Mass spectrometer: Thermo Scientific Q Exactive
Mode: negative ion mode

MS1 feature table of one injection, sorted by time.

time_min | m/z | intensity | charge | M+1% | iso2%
17.65 | 180.932 | 2.9e5 | - | - | -
17.65 | 380.935 | 1.6e5 | - | - | -
17.65 | 101.010 | 1.6e5 | - | - | -
17.65 | 173.957 | 1.1e5 | - | - | -
17.65 | 328.794 | 1.1e5 | - | - | -
17.65 | 426.935 | 1.0e5 | - | - | -
17.65 | 487.931 | 8.4e4 | - | - | -
17.65 | 592.947 | 7.9e4 | - | - | -
17.66 | 458.910 | 4.0e5 | - | - | -
17.66 | 101.981 | 3.8e5 | - | - | -
17.66 | 232.979 | 2.0e5 | - | - | -
17.66 | 498.902 | 1.6e5 | - | - | -
17.66 | 305.191 | 1.5e5 | - | - | -
17.66 | 388.922 | 1.5e5 | - | - | -
17.66 | 564.874 | 1.5e5 | - | - | -
17.66 | 166.994 | 1.2e5 | - | - | -
17.66 | 438.907 | 1.1e5 | - | - | -
17.66 | 280.969 | 1.0e5 | - | - | -
17.66 | 604.867 | 8.4e4 | - | - | -
17.66 | 413.943 | 7.6e4 | - | - | -
17.66 | 517.946 | 6.8e4 | - | - | -
17.67 | 298.932 | 2.5e5 | - | - | -
17.67 | 416.899 | 1.9e5 | - | - | -
17.67 | 408.912 | 1.4e5 | - | - | -
17.67 | 451.975 | 1.1e5 | - | - | -
17.67 | 572.918 | 1.1e5 | - | - | -
17.67 | 369.972 | 9.5e4 | - | - | -
17.67 | 542.891 | 8.4e4 | - | - | -
17.67 | 492.907 | 8.3e4 | - | - | -
17.67 | 140.009 | 7.4e4 | - | - | -
17.67 | 402.916 | 6.3e4 | - | - | -
17.67 | 338.999 | 6.2e4 | - | - | -
17.67 | 84.991 | 5.6e4 | - | - | -
17.67 | 138.970 | 5.0e4 | - | - | -
17.68 | 144.975 | 4.1e5 | - | - | -
17.68 | 368.919 | 2.8e5 | - | - | -
17.68 | 400.868 | 2.3e5 | - | - | -
17.68 | 436.928 | 2.2e5 | - | - | -
17.68 | 330.964 | 2.1e5 | - | - | -
17.68 | 354.925 | 2.0e5 | - | - | -
17.68 | 158.939 | 1.6e5 | - | - | -
17.68 | 248.960 | 1.3e5 | - | - | -
17.68 | 482.871 | 1.2e5 | - | - | -
17.68 | 344.932 | 1.2e5 | - | - | -
17.68 | 506.832 | 9.7e4 | - | - | -
17.68 | 342.895 | 7.9e4 | - | - | -
17.68 | 99.046 | 7.6e4 | - | - | -
17.68 | 474.884 | 6.4e4 | - | - | -
17.68 | 287.969 | 6.1e4 | - | - | -
17.68 | 195.906 | 5.7e4 | - | - | -
17.69 | 206.950 | 1.7e5 | - | - | -
17.69 | 326.909 | 1.7e5 | - | - | -
17.69 | 97.000 | 1.4e5 | - | - | -
17.69 | 410.904 | 1.2e5 | - | - | -
17.69 | 182.988 | 1.1e5 | - | - | -
17.69 | 347.886 | 7.6e4 | - | - | -
17.69 | 95.010 | 7.6e4 | - | - | -
17.69 | 440.886 | 6.7e4 | - | - | -
17.69 | 114.980 | 6.1e4 | - | - | -
17.69 | 78.981 | 5.8e4 | - | - | -
17.69 | 332.943 | 5.7e4 | - | - | -
17.69 | 136.017 | 4.5e4 | - | - | -
17.70 | 220.944 | 4.4e5 | - | - | -
17.70 | 268.924 | 3.8e5 | - | - | -
17.70 | 334.896 | 3.6e5 | - | - | -
17.70 | 96.939 | 1.7e5 | - | - | -
17.70 | 244.906 | 1.3e5 | - | - | -
17.70 | 177.983 | 1.2e5 | - | - | -
17.70 | 490.915 | 7.7e4 | - | - | -
17.70 | 283.023 | 6.7e4 | - | - | -
17.70 | 247.976 | 5.7e4 | - | - | -
17.70 | 238.958 | 5.6e4 | - | - | -
17.70 | 346.937 | 4.2e4 | - | - | -
17.71 | 201.020 | 2.0e5 | - | - | -
17.71 | 306.919 | 1.8e5 | - | - | -
17.71 | 310.878 | 1.0e5 | - | - | -
17.71 | 356.904 | 8.1e4 | - | - | -
17.71 | 80.012 | 7.6e4 | - | - | -
17.71 | 412.883 | 6.8e4 | - | - | -
17.71 | 328.901 | 6.2e4 | - | - | -
17.71 | 171.066 | 4.4e4 | - | - | -
17.71 | 416.842 | 4.0e4 | - | - | -
17.72 | 83.025 | 3.7e5 | - | - | -
17.72 | 198.965 | 1.9e5 | - | - | -
17.72 | 272.922 | 1.7e5 | - | - | -
17.72 | 180.932 | 1.7e5 | - | - | -
17.72 | 320.913 | 7.8e4 | - | - | -
17.72 | 264.953 | 6.1e4 | - | - | -
17.72 | 370.873 | 5.6e4 | - | - | -
17.72 | 204.878 | 5.6e4 | - | - | -
17.72 | 484.850 | 4.5e4 | - | - | -
17.73 | 96.960 | 1.9e5 | - | - | -
17.73 | 283.028 | 9.0e4 | - | - | -
17.73 | 180.977 | 8.7e4 | - | - | -
17.73 | 205.065 | 5.7e4 | - | - | -
17.74 | 85.999 | 2.3e5 | - | - | -
17.74 | 202.953 | 1.0e5 | - | - | -
17.74 | 262.929 | 9.2e4 | - | - | -
17.74 | 164.978 | 8.8e4 | - | - | -
17.74 | 99.046 | 8.6e4 | - | - | -
